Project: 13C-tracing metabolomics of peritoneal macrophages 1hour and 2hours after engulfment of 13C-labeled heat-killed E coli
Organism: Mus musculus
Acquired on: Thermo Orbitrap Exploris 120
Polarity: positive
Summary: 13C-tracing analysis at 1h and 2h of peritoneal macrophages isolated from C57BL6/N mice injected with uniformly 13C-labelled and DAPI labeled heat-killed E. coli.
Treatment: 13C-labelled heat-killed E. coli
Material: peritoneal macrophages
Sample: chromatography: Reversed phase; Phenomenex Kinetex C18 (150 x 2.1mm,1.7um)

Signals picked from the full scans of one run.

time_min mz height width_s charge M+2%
2.23 818.605 1.8e5 32 - -
2.23 822.638 1.6e5 22 - -
2.23 790.623 5.3e4 19 - -
2.23 172.956 4.3e4 4 - -
2.23 391.229 3.9e4 1 - -
2.23 85.399 3.8e4 26 - -
2.24 747.514 4.0e5 20 1 -
2.24 753.563 2.6e5 24 - -
2.24 743.542 1.5e5 17 - -
2.24 797.590 1.1e5 18 - -
2.24 763.628 7.2e4 22 - -
2.24 702.214 6.9e4 4 - -
2.24 837.620 6.3e4 14 - -
2.24 730.574 4.3e4 4 - -
2.24 186.185 4.0e4 2 - -
2.24 110.522 1.8e5 5 - -
2.24 389.727 1.6e5 12 2 -
2.24 702.580 7.3e4 5 - -
2.24 205.017 5.6e4 19 - -
2.24 777.562 5.2e4 19 - -
2.24 327.214 4.9e4 2 - -
2.24 665.461 3.9e4 4 - -
2.25 812.612 2.4e5 23 - -
2.25 530.324 1.7e5 5 1 -
2.25 85.040 5.9e4 7 - -
2.25 703.215 5.6e4 3 - -
2.25 399.358 5.4e4 1 - -
2.25 682.562 5.0e4 5 - -
2.25 336.278 4.7e4 2 - -
2.25 238.217 1.4e5 2 - -
2.25 117.066 7.1e4 2 - -
2.25 342.780 4.1e4 2 - -
2.25 108.056 4.1e4 2 - -
2.25 700.573 6.6e5 6 1 -
2.25 179.093 1.9e5 3 - -
2.25 161.082 1.8e5 3 - -
2.25 154.134 1.3e5 3 - -
2.25 72.081 1.1e5 3 - -
2.25 595.920 1.1e5 3 2 -
2.25 181.108 7.9e4 8 - -
2.25 354.285 7.7e4 11 - -
2.25 164.118 7.6e4 4 - -
2.25 165.077 5.6e4 9 - -
2.25 445.120 4.4e4 5 - -
2.25 357.301 3.7e4 4 - -
2.26 167.129 3.4e5 2 - -
2.26 155.129 3.2e5 5 - -
2.26 165.113 3.1e5 5 - -
2.26 169.145 2.4e5 3 - -
2.26 149.082 2.0e5 3 - -
2.26 152.118 1.7e5 5 - -
2.26 251.128 1.7e5 3 - -
2.26 194.140 1.7e5 2 - -
2.26 181.145 1.6e5 3 - -
2.26 179.129 1.4e5 5 - -
2.26 180.124 1.4e5 5 - -
2.26 192.124 1.4e5 5 - -
2.26 177.113 1.2e5 3 - -
2.26 196.156 1.1e5 4 - -
2.26 206.140 1.1e5 4 - -
2.26 208.156 1.1e5 2 - -
2.26 178.109 1.1e5 4 - -
2.26 176.093 8.5e4 6 - -
2.26 183.160 7.5e4 7 - -
2.26 169.108 6.6e4 3 - -
2.26 210.171 6.1e4 4 - -
2.26 183.124 5.7e4 4 - -
2.26 235.166 5.5e4 3 - -
2.26 156.077 5.4e4 7 - -
2.26 171.160 5.0e4 4 - -
2.26 221.151 4.9e4 2 - -
2.26 447.347 4.8e4 15 - -
2.26 208.119 4.3e4 2 - -
2.26 86.060 4.1e4 3 - -
2.26 219.135 3.7e4 2 - -
2.26 111.092 8.5e5 2 - -
2.26 97.076 8.3e5 2 - -
2.26 112.087 7.2e5 2 - -
2.26 153.113 6.6e5 3 1 -
2.26 140.082 5.6e5 3 - -
2.26 101.035 5.0e5 3 - -
2.26 122.071 4.8e5 2 - -
2.26 163.098 4.4e5 3 - -
2.26 151.098 3.7e5 3 - -
2.26 99.092 3.4e5 2 - -
2.26 138.103 3.3e5 2 - -
2.26 136.087 3.3e5 2 - -
2.26 113.107 3.2e5 2 - -
2.26 115.050 2.9e5 3 - -
2.26 140.118 2.8e5 2 - -
2.26 103.087 2.1e5 2 - -
2.26 114.103 2.0e5 3 - -
2.26 129.066 1.8e5 2 - -
2.26 98.071 1.8e5 2 - -
2.26 142.098 1.7e5 2 - -
2.26 125.090 1.6e5 3 - -
2.26 86.079 1.6e5 2 - -
2.26 125.107 1.5e5 2 - -
2.26 109.076 1.5e5 3 - -
2.26 115.087 1.4e5 2 - -
2.26 101.108 1.3e5 2 - -
2.26 131.082 1.3e5 2 - -
2.26 142.134 1.3e5 2 - -
2.26 130.134 9.3e4 2 - -
2.26 139.098 9.0e4 7 - -
2.26 70.065 8.2e4 3 - -
2.26 121.064 7.8e4 2 - -
2.26 144.113 7.2e4 5 - -
2.26 107.061 7.2e4 3 - -
2.26 100.063 7.2e4 2 - -
2.26 129.102 7.0e4 2 - -
2.26 130.098 6.9e4 7 - -
2.26 135.079 6.0e4 2 - -
2.26 156.113 5.8e4 9 - -
2.26 779.578 5.6e4 29 - -
2.26 233.151 5.5e4 4 - -
2.26 237.182 4.6e4 3 - -
2.26 139.123 4.6e4 2 - -
2.26 217.120 4.0e4 2 - -
2.26 399.347 3.6e4 6 - -
2.27 722.555 5.9e5 6 1 15
2.27 407.183 1.4e5 2 - -
2.27 593.442 1.4e5 4 2 -
2.27 754.575 1.1e5 23 - -
2.27 311.164 9.4e4 2 - -
2.27 272.222 8.9e4 2 - -
2.27 333.146 7.1e4 2 - -
2.27 430.259 7.0e4 2 - -
2.27 710.519 6.0e4 18 - -
2.27 156.150 5.6e4 5 - -
2.27 360.362 5.2e4 2 - -
2.27 90.009 5.1e4 8 - -
2.27 810.527 4.5e4 5 - -
2.27 158.986 3.8e4 4 - -
2.27 197.154 1.3e5 2 - -
2.27 319.224 7.2e4 5 - -
2.27 200.093 6.3e4 6 - -
2.28 209.154 1.7e5 2 - -
2.28 778.575 1.0e5 28 - -
2.28 97.515 6.2e4 7 - -
2.28 88.509 4.3e4 5 - -
2.28 406.338 4.2e4 4 - -
2.28 176.106 3.9e4 4 - -
2.28 414.228 5.7e4 1 - -
2.28 211.169 3.6e4 2 - -
2.29 358.368 1.3e5 5 - -
2.29 118.528 7.1e4 3 - -
2.29 382.316 6.8e4 2 - -
2.29 387.272 5.4e4 2 - -
2.29 199.180 4.1e4 3 - -
2.29 571.429 2.5e5 3 2 -
2.29 243.136 2.3e5 2 - -
2.29 299.219 1.7e5 1 - -
2.29 343.245 1.6e5 2 - -
2.29 338.290 1.3e5 2 - -
2.29 277.237 8.4e4 2 - -
2.29 321.264 7.5e4 2 - -
2.29 120.026 6.0e4 9 - -
2.29 312.230 5.1e4 1 - -
2.29 623.320 5.1e4 5 - -
2.29 133.530 4.8e4 8 - -
2.29 267.172 4.1e5 2 1 -
2.29 625.335 1.9e5 5 1 -
2.29 289.154 8.7e4 2 - -
2.29 294.264 8.3e4 1 - -
2.29 737.634 8.0e4 21 - -
2.29 454.389 5.6e4 2 - -
2.29 343.212 4.1e4 4 - -
2.29 136.022 3.9e4 3 - -
2.30 573.907 9.5e4 3 2 -
2.30 769.496 8.2e4 24 - -
2.30 96.068 6.8e4 7 - -
2.30 775.546 6.3e4 31 - -
2.30 736.630 6.2e4 18 - -
2.30 117.066 5.5e4 3 - -
2.30 570.355 5.3e4 2 - -
2.30 384.329 5.1e4 21 - -
2.30 342.337 4.7e4 5 - -
2.30 833.651 3.7e4 7 - -
2.30 235.169 3.7e5 1 - -
2.30 708.512 3.6e5 20 - -
2.30 706.539 1.7e5 30 1 -
2.30 728.560 1.2e5 40 1 -
2.30 620.380 9.8e4 5 1 -
2.30 219.195 7.9e4 1 - -
2.30 241.177 7.4e4 1 - -
2.30 844.620 6.0e4 29 - -
2.30 752.520 5.7e4 19 - -
2.30 860.615 5.2e4 8 - -
2.31 742.651 1.9e5 25 - -
2.31 204.138 1.0e5 2 - -
2.31 249.185 9.7e4 1 - -
2.31 520.340 5.7e4 4 - -
2.31 385.333 4.5e4 6 - -
2.31 335.306 3.9e4 8 - -
2.32 430.389 2.0e5 4 1 -
2.32 718.540 1.2e5 15 - -
2.32 114.092 6.1e4 20 - -
2.32 129.102 4.8e4 2 - -
2.32 382.333 3.7e4 4 - -
